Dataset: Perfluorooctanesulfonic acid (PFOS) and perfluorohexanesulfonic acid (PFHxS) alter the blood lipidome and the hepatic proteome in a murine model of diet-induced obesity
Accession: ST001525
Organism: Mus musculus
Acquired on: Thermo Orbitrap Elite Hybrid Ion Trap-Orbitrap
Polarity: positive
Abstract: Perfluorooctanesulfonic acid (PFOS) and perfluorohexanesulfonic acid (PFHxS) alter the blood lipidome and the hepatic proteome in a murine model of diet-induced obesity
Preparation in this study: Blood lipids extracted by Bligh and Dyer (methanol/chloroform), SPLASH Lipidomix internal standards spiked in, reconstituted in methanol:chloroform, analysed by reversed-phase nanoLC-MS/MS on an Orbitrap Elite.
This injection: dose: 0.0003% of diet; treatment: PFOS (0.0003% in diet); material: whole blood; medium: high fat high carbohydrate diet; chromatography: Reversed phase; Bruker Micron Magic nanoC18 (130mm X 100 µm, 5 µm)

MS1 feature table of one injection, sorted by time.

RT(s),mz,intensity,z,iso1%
170,440.907,3.1e3,-,-
170,506.832,3.0e3,-,-
170,370.897,2.9e3,-,-
170,470.098,2.8e3,-,-
170,527.068,2.7e3,1,38
170,384.912,2.7e3,-,-
170,391.016,2.7e3,-,-
170,520.847,2.6e3,-,-
170,504.868,2.5e3,-,-
170,426.892,2.5e3,-,-
170,592.865,2.4e3,-,-
170,500.874,2.4e3,-,-
170,356.880,2.4e3,-,-
170,560.840,2.4e3,1,37
170,532.899,2.2e3,-,-
170,566.799,2.2e3,-,-
170,564.835,2.0e3,-,-
170,359.240,1.9e3,-,-
170,481.154,1.9e3,-,-
170,552.783,1.8e3,-,-
170,357.203,1.8e3,-,-
170,429.854,1.8e3,-,-
170,578.850,1.8e3,-,-
170,546.825,1.7e3,-,-
170,544.117,1.6e3,-,-
170,580.814,1.5e3,-,-
170,394.904,1.3e3,-,-
173,438.088,2.8e3,-,-
173,665.087,2.7e3,-,-
173,860.181,2.4e3,-,-
173,354.873,2.2e3,-,-
173,784.185,2.1e3,1,50
173,637.093,1.1e3,-,-
177,1077.261,1.1e4,-,-
177,635.125,7.9e3,-,-
177,561.107,5.8e3,-,-
177,1080.261,5.6e3,1,52
177,841.172,4.0e3,1,63
177,359.070,4.0e3,-,-
177,1005.241,2.7e3,-,-
177,421.329,2.4e3,-,-
177,354.886,2.2e3,-,-
177,637.123,2.2e3,-,-
177,761.219,2.0e3,-,-
177,350.988,2.0e3,-,-
177,871.179,1.8e3,1,62
177,368.901,1.7e3,-,-
177,931.223,1.6e3,1,57
177,763.177,1.6e3,1,55
177,428.867,1.4e3,-,-
177,692.137,1.2e3,-,-
177,1229.298,1.1e3,-,-
177,550.820,1.1e3,-,-
177,1007.240,9.9e2,-,-
177,774.253,9.0e2,-,-
177,428.083,8.0e2,-,-
182,777.232,1.1e4,1,65
182,441.297,9.1e3,1,25
182,865.266,6.7e3,-,-
182,869.221,3.7e3,1,73
182,412.876,2.9e3,-,-
182,414.840,2.9e3,1,37
182,469.329,2.6e3,-,-
182,362.024,2.6e3,-,-
182,908.237,2.3e3,1,58
182,490.853,2.2e3,-,-
182,486.858,2.0e3,-,-
182,385.235,1.9e3,-,-
182,686.182,1.9e3,-,-
182,372.883,1.4e3,-,-
182,361.032,1.1e3,-,-
182,374.080,1.1e3,-,-
182,892.272,1.1e3,-,-
182,622.635,1.0e3,-,-
186,758.221,1.0e4,1,66
186,684.202,7.0e3,1,55
186,615.139,3.8e3,1,46
186,1227.299,2.7e3,-,-
186,601.087,1.8e3,1,53
186,595.137,1.3e3,-,-
188,801.180,5.1e3,-,-
188,743.192,3.0e3,-,-
188,1151.280,2.4e3,-,-
188,1006.242,1.4e3,-,-
188,689.158,1.3e3,-,-
188,507.101,1.3e3,-,-
188,982.256,1.1e3,-,-
189,658.646,1.1e3,2,111
189,1058.274,1.0e3,-,-
191,1259.326,4.0e3,-,-
191,1189.304,3.1e3,-,-
191,1225.299,2.3e3,1,122
191,1153.280,2.2e3,-,-
191,1134.268,1.8e3,1,94
191,1086.322,1.8e3,1,96
191,621.136,1.5e3,2,92
191,580.123,1.5e3,-,-
191,780.228,1.5e3,-,-
191,1333.344,1.2e3,1,126
191,584.127,1.2e3,2,92
